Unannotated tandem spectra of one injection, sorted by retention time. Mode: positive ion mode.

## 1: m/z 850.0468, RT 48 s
<451.957, 7> / <543.954, 6> / <561.974, 7> / <563.973, 10> / <655.973, 6> / <675.983, 14> / <808.000, 100> / <808.994, 15> / <810.005, 7> / <850.046, 62>

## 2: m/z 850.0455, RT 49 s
<276.971, 4> / <319.932, 4> / <543.962, 6> / <561.968, 4> / <675.976, 9> / <808.009, 100> / <809.007, 10> / <810.008, 6> / <810.064, 6> / <850.052, 39>

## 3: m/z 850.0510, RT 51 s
<248.914, 7> / <319.930, 6> / <320.920, 7> / <386.103, 6> / <563.968, 7> / <675.988, 14> / <808.001, 100> / <809.000, 11> / <809.984, 7> / <850.050, 39>

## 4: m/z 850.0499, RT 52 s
<248.920, 7> / <256.966, 7> / <299.931, 7> / <359.942, 6> / <563.953, 5> / <655.983, 5> / <675.983, 20> / <808.002, 100> / <809.006, 15> / <850.050, 29>

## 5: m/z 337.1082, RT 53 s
<151.091, 53> / <223.100, 94> / <269.120, 56> / <293.120, 60> / <293.180, 45> / <295.875, 86> / <311.191, 100> / <335.215, 67> / <335.253, 36>

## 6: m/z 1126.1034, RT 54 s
<159.088, 3> / <188.071, 40> / <189.077, 6> / <203.137, 4> / <205.098, 100> / <206.100, 7> / <677.970, 3> / <922.033, 22> / <923.008, 7> / <944.001, 4>

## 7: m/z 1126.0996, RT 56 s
<188.071, 51> / <189.071, 8> / <203.139, 3> / <205.098, 100> / <206.105, 12> / <209.077, 2> / <879.878, 2> / <922.009, 21> / <922.996, 8> / <923.033, 5>

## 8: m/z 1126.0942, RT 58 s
<146.061, 3> / <159.092, 3> / <188.069, 47> / <189.072, 6> / <205.097, 100> / <206.101, 12> / <241.962, 3> / <249.100, 3> / <922.020, 38> / <923.021, 5>

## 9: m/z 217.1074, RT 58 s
<120.936, 5> / <183.096, 12> / <217.106, 100>

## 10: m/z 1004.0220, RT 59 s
<84.080, 9> / <129.058, 10> / <249.043, 9> / <733.927, 10> / <795.249, 10> / <894.683, 13> / <921.992, 12> / <943.984, 100> / <945.000, 34> / <945.057, 10>

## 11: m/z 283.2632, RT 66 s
<125.103, 40> / <139.144, 34> / <165.167, 33> / <191.187, 35> / <223.201, 35> / <225.218, 67> / <241.219, 37> / <243.235, 100> / <261.241, 53> / <265.247, 36>

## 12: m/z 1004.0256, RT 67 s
<80.952, 7> / <84.081, 13> / <249.058, 6> / <272.059, 6> / <286.182, 5> / <337.789, 6> / <343.199, 6> / <922.018, 9> / <943.989, 100> / <945.001, 14>

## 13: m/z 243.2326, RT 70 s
<83.063, 4> / <123.045, 16> / <183.096, 10> / <213.075, 12> / <243.229, 100>

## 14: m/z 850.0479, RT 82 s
<421.999, 3> / <500.985, 4> / <543.954, 6> / <563.967, 8> / <655.964, 6> / <675.983, 12> / <807.998, 100> / <808.997, 11> / <809.999, 4> / <850.047, 38>

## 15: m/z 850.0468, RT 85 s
<246.922, 5> / <317.944, 7> / <319.939, 9> / <348.981, 8> / <359.948, 12> / <543.965, 7> / <675.978, 22> / <808.006, 100> / <809.002, 27> / <850.047, 37>

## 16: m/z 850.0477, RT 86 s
<246.922, 5> / <319.933, 7> / <348.970, 7> / <563.991, 6> / <564.969, 5> / <675.987, 17> / <807.998, 100> / <809.000, 19> / <810.015, 7> / <850.050, 41>

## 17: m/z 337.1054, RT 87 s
<223.077, 7> / <231.074, 4> / <249.059, 10> / <268.145, 3> / <269.072, 3> / <290.886, 12> / <297.072, 9> / <335.133, 4> / <337.110, 100>

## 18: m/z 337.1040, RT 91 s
<184.093, 6> / <255.157, 10> / <275.193, 8> / <279.137, 10> / <293.181, 9> / <313.144, 10> / <315.140, 8> / <321.207, 10> / <329.203, 16> / <337.101, 100>

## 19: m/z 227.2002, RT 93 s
<86.095, 36> / <116.070, 30> / <118.087, 34> / <119.951, 33> / <183.111, 100> / <204.956, 35> / <209.159, 42> / <211.095, 37> / <227.204, 58>

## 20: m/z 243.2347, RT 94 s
<103.074, 100> / <153.023, 44> / <169.097, 44> / <200.125, 82> / <223.211, 49>

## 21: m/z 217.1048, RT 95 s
<173.103, 5> / <199.091, 25> / <201.110, 15> / <203.855, 6> / <217.104, 100>

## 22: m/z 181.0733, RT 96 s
<123.041, 9> / <124.047, 17> / <134.098, 12> / <139.965, 15> / <157.973, 13> / <158.968, 21> / <159.971, 12> / <163.144, 10> / <181.076, 100>

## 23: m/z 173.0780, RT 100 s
<136.932, 17> / <148.972, 13> / <150.008, 9> / <173.080, 100>

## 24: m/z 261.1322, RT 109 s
<187.925, 8> / <200.208, 13> / <219.063, 10> / <261.134, 100>

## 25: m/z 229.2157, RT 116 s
<116.074, 26> / <117.091, 25> / <137.134, 25> / <149.055, 20> / <167.071, 19> / <209.219, 4> / <226.133, 7> / <229.219, 100>

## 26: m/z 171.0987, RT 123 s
<80.057, 12> / <95.087, 9> / <171.101, 100>

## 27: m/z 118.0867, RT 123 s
<118.086, 100> / <118.126, 24>

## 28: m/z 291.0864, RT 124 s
<123.047, 33> / <139.038, 39> / <151.039, 8> / <153.091, 7> / <165.053, 16> / <166.058, 6> / <207.066, 11> / <245.098, 6> / <273.141, 9> / <291.086, 100>

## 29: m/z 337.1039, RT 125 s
<152.877, 10> / <212.088, 9> / <219.149, 8> / <226.114, 8> / <237.039, 13> / <245.103, 12> / <250.937, 8> / <290.142, 11> / <318.115, 7> / <337.108, 100>

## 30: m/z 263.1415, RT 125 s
<104.053, 14> / <116.070, 18> / <121.056, 17> / <127.045, 10> / <184.918, 8> / <186.112, 13> / <209.135, 6> / <259.126, 16> / <261.105, 8> / <263.142, 100>

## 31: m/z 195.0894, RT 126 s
<95.084, 8> / <126.096, 13> / <170.984, 7> / <195.088, 100>

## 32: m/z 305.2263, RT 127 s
<121.030, 6> / <143.072, 6> / <144.117, 3> / <171.116, 4> / <206.102, 7> / <261.984, 5> / <266.074, 5> / <283.148, 5> / <286.130, 5> / <305.227, 100>

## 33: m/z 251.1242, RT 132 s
<86.096, 18> / <99.038, 13> / <115.979, 15> / <116.975, 14> / <149.132, 16> / <195.138, 14> / <233.162, 31> / <235.204, 14> / <249.112, 25> / <251.123, 100>

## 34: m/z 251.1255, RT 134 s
<95.084, 9> / <117.095, 10> / <183.103, 7> / <215.174, 8> / <248.022, 11> / <251.124, 100>

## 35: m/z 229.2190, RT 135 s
<89.061, 81> / <95.088, 71> / <147.111, 34> / <149.064, 71> / <189.112, 53> / <200.142, 100> / <209.188, 43>

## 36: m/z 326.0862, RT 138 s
<136.035, 16> / <166.051, 15> / <188.034, 12> / <211.148, 12> / <250.072, 21> / <263.113, 16> / <281.149, 16> / <285.282, 34> / <307.151, 13> / <326.089, 100>

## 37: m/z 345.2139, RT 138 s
<143.117, 16> / <187.108, 23> / <200.141, 24> / <214.115, 97> / <229.112, 18> / <246.137, 47> / <283.150, 19> / <286.072, 22> / <327.198, 100> / <328.190, 17>

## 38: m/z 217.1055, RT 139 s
<196.021, 18> / <199.095, 24> / <217.107, 100>

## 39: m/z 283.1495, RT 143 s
<126.102, 16> / <139.112, 17> / <153.124, 13> / <167.147, 21> / <167.189, 14> / <181.153, 14> / <219.214, 15> / <243.230, 17> / <265.256, 15> / <283.152, 100>

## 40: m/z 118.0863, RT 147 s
<118.047, 13> / <118.087, 100> / <118.120, 10>

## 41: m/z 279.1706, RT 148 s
<86.101, 44> / <120.080, 100> / <121.067, 29> / <166.084, 32> / <204.084, 36> / <233.135, 30> / <235.205, 54> / <261.190, 45> / <273.138, 31> / <277.213, 40>

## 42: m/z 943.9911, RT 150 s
<158.052, 8> / <204.088, 6> / <313.158, 6> / <355.021, 6> / <384.060, 6> / <483.219, 6> / <483.441, 8> / <484.177, 12> / <669.158, 7> / <943.997, 100>

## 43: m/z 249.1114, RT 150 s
<163.043, 34> / <181.047, 65> / <189.089, 100> / <197.192, 20> / <205.085, 53> / <206.089, 50> / <221.089, 72> / <231.132, 41> / <247.097, 60>

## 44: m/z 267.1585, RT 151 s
<111.113, 10> / <127.075, 29> / <189.094, 32> / <192.997, 24> / <207.095, 19> / <211.987, 8> / <238.107, 15> / <249.113, 100> / <250.082, 11> / <250.117, 62>

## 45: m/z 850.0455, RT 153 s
<155.980, 6> / <175.989, 7> / <319.934, 8> / <543.970, 8> / <583.975, 8> / <655.976, 10> / <675.985, 20> / <808.009, 100> / <809.005, 26> / <850.051, 58>

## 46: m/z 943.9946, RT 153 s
<154.048, 7> / <317.049, 7> / <351.151, 7> / <410.962, 7> / <483.188, 80> / <484.183, 29> / <485.186, 16> / <539.204, 8> / <653.064, 7> / <944.007, 100>

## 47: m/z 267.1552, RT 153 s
<86.098, 15> / <175.122, 14> / <183.104, 10> / <204.090, 8> / <216.081, 19> / <226.106, 17> / <231.097, 7> / <249.111, 55> / <249.157, 23> / <267.158, 100>

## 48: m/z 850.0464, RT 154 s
<205.965, 6> / <388.988, 7> / <431.944, 5> / <471.967, 5> / <563.959, 5> / <655.988, 5> / <675.985, 17> / <807.997, 100> / <809.005, 18> / <850.051, 38>

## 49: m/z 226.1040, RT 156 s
<93.073, 13> / <123.119, 10> / <128.065, 15> / <186.009, 8> / <191.179, 6> / <207.136, 16> / <208.127, 6> / <226.102, 100>

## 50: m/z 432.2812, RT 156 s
<132.105, 20> / <215.123, 29> / <226.106, 26> / <273.115, 21> / <281.989, 23> / <304.177, 20> / <314.121, 22> / <415.250, 31> / <416.260, 34> / <432.276, 100>

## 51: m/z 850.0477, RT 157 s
<451.952, 7> / <543.954, 6> / <561.974, 5> / <563.968, 6> / <635.974, 7> / <675.979, 9> / <808.001, 100> / <809.005, 24> / <810.013, 7> / <850.046, 37>

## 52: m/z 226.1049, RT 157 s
<93.069, 18> / <94.044, 15> / <95.088, 14> / <99.040, 17> / <113.139, 16> / <144.990, 22> / <185.136, 13> / <207.134, 13> / <211.091, 13> / <226.106, 100>

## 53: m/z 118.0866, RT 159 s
<118.086, 100>

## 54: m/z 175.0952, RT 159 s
<76.038, 21> / <93.072, 20> / <157.090, 28> / <158.002, 22> / <175.098, 100>

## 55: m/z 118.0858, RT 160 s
<100.115, 21> / <118.086, 100>

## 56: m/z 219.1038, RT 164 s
<131.085, 10> / <159.083, 16> / <160.075, 16> / <161.094, 18> / <170.070, 12> / <174.070, 24> / <186.073, 12> / <201.107, 13> / <219.101, 100>

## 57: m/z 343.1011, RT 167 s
<86.096, 17> / <141.044, 17> / <181.051, 100> / <183.117, 20> / <199.061, 17> / <231.169, 17> / <249.118, 21> / <322.192, 20> / <341.160, 26> / <341.198, 18>

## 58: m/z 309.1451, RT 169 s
<120.077, 17> / <125.132, 20> / <156.073, 21> / <193.138, 28> / <215.034, 25> / <243.230, 19> / <251.166, 20> / <293.208, 21> / <307.159, 18> / <309.144, 100>

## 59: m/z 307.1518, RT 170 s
<135.084, 33> / <169.087, 18> / <193.192, 15> / <205.078, 20> / <242.910, 18> / <243.215, 18> / <289.135, 17> / <289.160, 16> / <291.258, 15> / <307.155, 100>

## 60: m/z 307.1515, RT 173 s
<131.086, 10> / <171.137, 9> / <223.157, 7> / <226.147, 8> / <285.076, 12> / <288.100, 13> / <290.144, 18> / <305.132, 9> / <305.184, 11> / <307.150, 100>

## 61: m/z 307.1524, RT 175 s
<131.088, 28> / <200.165, 26> / <233.107, 24> / <247.129, 22> / <264.123, 26> / <271.154, 18> / <273.198, 20> / <289.144, 28> / <305.153, 16> / <307.150, 100>

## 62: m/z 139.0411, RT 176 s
<121.031, 60> / <139.038, 100>

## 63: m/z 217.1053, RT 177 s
<75.443, 5> / <172.608, 18> / <182.092, 19> / <217.106, 100>

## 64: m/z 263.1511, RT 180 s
<125.094, 14> / <166.084, 15> / <171.102, 32> / <173.059, 14> / <189.114, 66> / <219.181, 18> / <227.126, 89> / <228.130, 15> / <245.135, 100> / <246.139, 24>

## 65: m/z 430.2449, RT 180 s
<102.091, 13> / <123.117, 11> / <129.105, 10> / <176.104, 9> / <216.122, 30> / <224.053, 11> / <239.087, 12> / <242.137, 17> / <366.942, 11> / <430.241, 100>

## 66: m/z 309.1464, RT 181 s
<102.058, 23> / <158.101, 20> / <173.081, 19> / <183.143, 19> / <229.112, 19> / <243.131, 23> / <263.113, 23> / <275.112, 18> / <307.223, 19> / <309.148, 100>

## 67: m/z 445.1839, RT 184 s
<167.071, 9> / <173.128, 10> / <178.069, 11> / <323.004, 10> / <331.958, 10> / <413.236, 10> / <435.246, 13> / <443.216, 18> / <443.277, 11> / <445.188, 100>

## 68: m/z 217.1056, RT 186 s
<140.113, 15> / <144.876, 5> / <175.003, 8> / <198.181, 13> / <217.107, 100>

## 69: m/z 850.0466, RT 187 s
<278.191, 4> / <319.934, 5> / <411.934, 5> / <543.954, 5> / <563.959, 8> / <583.971, 5> / <675.978, 12> / <808.002, 100> / <808.997, 20> / <850.048, 33>

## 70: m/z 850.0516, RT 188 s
<319.939, 6> / <472.980, 5> / <543.954, 11> / <563.974, 9> / <655.966, 6> / <675.977, 28> / <676.983, 7> / <808.006, 100> / <809.020, 9> / <850.045, 47>

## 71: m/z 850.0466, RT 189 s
<227.934, 6> / <300.927, 6> / <319.928, 6> / <543.956, 7> / <563.962, 5> / <655.977, 7> / <675.973, 15> / <808.001, 100> / <809.009, 17> / <850.049, 41>

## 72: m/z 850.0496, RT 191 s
<248.908, 5> / <299.930, 8> / <411.941, 5> / <431.951, 11> / <451.955, 8> / <675.981, 15> / <695.982, 9> / <808.007, 100> / <809.002, 12> / <850.055, 34>

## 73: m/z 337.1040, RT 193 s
<156.076, 21> / <184.066, 16> / <197.118, 19> / <275.083, 20> / <297.180, 18> / <311.185, 16> / <315.044, 16> / <335.184, 65> / <335.219, 24> / <337.106, 100>

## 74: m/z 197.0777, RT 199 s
<139.071, 18> / <197.080, 100>

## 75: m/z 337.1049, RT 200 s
<113.057, 15> / <120.085, 15> / <133.090, 12> / <176.073, 14> / <253.136, 13> / <296.109, 12> / <329.197, 11> / <333.219, 10> / <335.186, 18> / <337.103, 100>

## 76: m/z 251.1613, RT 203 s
<95.091, 17> / <186.921, 17> / <228.087, 5> / <233.229, 13> / <249.146, 12> / <251.162, 100>

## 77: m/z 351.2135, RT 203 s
<177.088, 6> / <208.155, 7> / <222.053, 5> / <239.062, 5> / <279.204, 5> / <285.877, 5> / <294.145, 5> / <317.249, 5> / <349.201, 10> / <351.211, 100>

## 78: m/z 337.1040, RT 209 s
<211.124, 13> / <236.150, 9> / <261.150, 8> / <279.119, 8> / <320.216, 13> / <329.206, 8> / <331.215, 6> / <333.184, 11> / <335.184, 20> / <337.108, 100>

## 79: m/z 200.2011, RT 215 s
<193.986, 29> / <200.204, 100>

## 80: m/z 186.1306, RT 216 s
<125.093, 23> / <141.096, 24> / <163.122, 16> / <164.116, 3> / <172.065, 17> / <179.109, 19> / <181.127, 21> / <186.130, 100>

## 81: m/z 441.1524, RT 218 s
<111.078, 100> / <124.008, 46> / <161.129, 59> / <195.093, 64> / <255.125, 41> / <298.181, 56> / <355.211, 71> / <369.095, 46> / <424.991, 62> / <439.230, 66>

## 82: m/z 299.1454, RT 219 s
<153.069, 17> / <170.971, 16> / <171.103, 23> / <173.130, 17> / <221.227, 17> / <242.997, 20> / <257.252, 34> / <258.260, 21> / <275.267, 30> / <299.149, 100>

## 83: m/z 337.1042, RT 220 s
<119.050, 94> / <136.074, 83> / <169.079, 83> / <222.072, 65> / <229.135, 77> / <238.876, 100> / <275.053, 70> / <301.191, 71> / <319.153, 65> / <329.189, 71>

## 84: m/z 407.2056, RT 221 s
<137.092, 18> / <229.119, 11> / <234.067, 16> / <240.129, 13> / <251.084, 16> / <251.124, 25> / <293.134, 22> / <308.102, 15> / <405.230, 27> / <407.201, 100>

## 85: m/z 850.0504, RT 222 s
<227.928, 6> / <256.960, 6> / <328.972, 5> / <471.957, 6> / <563.964, 7> / <675.966, 7> / <676.024, 7> / <807.996, 100> / <809.001, 16> / <850.044, 20>

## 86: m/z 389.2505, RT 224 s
<150.028, 13> / <165.130, 25> / <167.107, 17> / <200.135, 15> / <250.186, 15> / <258.246, 13> / <279.195, 14> / <347.117, 15> / <358.249, 16> / <389.256, 100>

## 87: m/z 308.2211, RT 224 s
<109.098, 3> / <147.085, 8> / <192.138, 5> / <229.084, 4> / <245.164, 5> / <258.156, 5> / <290.214, 23> / <291.204, 7> / <300.206, 7> / <308.225, 100>

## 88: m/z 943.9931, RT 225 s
<95.083, 11> / <279.135, 11> / <321.086, 15> / <350.217, 10> / <420.991, 10> / <425.245, 10> / <446.709, 10> / <523.059, 11> / <581.252, 10> / <944.004, 100>

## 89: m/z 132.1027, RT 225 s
<86.100, 12> / <132.104, 100>

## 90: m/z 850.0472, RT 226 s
<299.921, 6> / <471.966, 6> / <543.960, 7> / <655.957, 8> / <675.984, 30> / <693.980, 6> / <807.997, 100> / <808.994, 17> / <809.035, 17> / <850.045, 32>

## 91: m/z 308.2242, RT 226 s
<151.108, 81> / <154.128, 85> / <173.125, 77> / <187.930, 82> / <211.178, 67> / <216.116, 79> / <273.182, 77> / <290.213, 100> / <291.214, 82> / <306.232, 90>

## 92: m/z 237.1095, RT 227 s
<133.098, 20> / <219.134, 14> / <219.209, 8> / <237.113, 100>

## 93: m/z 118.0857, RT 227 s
<118.086, 100> / <118.122, 12>

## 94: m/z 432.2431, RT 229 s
<194.119, 18> / <207.107, 16> / <240.107, 28> / <286.122, 15> / <293.210, 16> / <397.171, 17> / <397.289, 17> / <414.230, 23> / <415.244, 18> / <432.240, 100>

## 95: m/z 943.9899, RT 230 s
<235.068, 12> / <290.091, 11> / <303.064, 13> / <351.220, 10> / <356.069, 13> / <369.147, 10> / <480.995, 11> / <534.780, 10> / <803.292, 12> / <943.991, 100>

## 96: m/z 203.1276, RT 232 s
<109.069, 10> / <153.090, 13> / <203.130, 100>

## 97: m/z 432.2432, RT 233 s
<133.095, 9> / <165.117, 8> / <178.124, 9> / <240.107, 14> / <293.217, 9> / <304.127, 10> / <397.293, 12> / <414.230, 23> / <430.233, 15> / <432.242, 100>

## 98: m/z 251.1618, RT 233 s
<85.101, 13> / <109.058, 11> / <119.086, 10> / <133.104, 8> / <173.094, 6> / <215.173, 6> / <233.226, 14> / <240.876, 8> / <251.164, 100>

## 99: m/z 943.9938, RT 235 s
<219.139, 17> / <351.178, 17> / <384.168, 23> / <439.278, 17> / <677.388, 17> / <739.184, 27> / <892.220, 21> / <929.209, 19> / <941.329, 19> / <944.001, 100>

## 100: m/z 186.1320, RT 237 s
<115.055, 16> / <124.088, 11> / <145.104, 27> / <163.115, 100> / <163.865, 7> / <164.119, 9> / <164.164, 14> / <181.016, 17> / <181.130, 49> / <186.132, 84>

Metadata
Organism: Homo sapiens
Mass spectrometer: maXis
Preparation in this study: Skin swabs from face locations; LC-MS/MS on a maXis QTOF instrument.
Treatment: Colgate facial cleanser
Time: day 14, 0 hours after use
Material: facial skin swab
Dataset: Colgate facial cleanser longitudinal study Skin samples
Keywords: Facial cleanser, skin, temporal
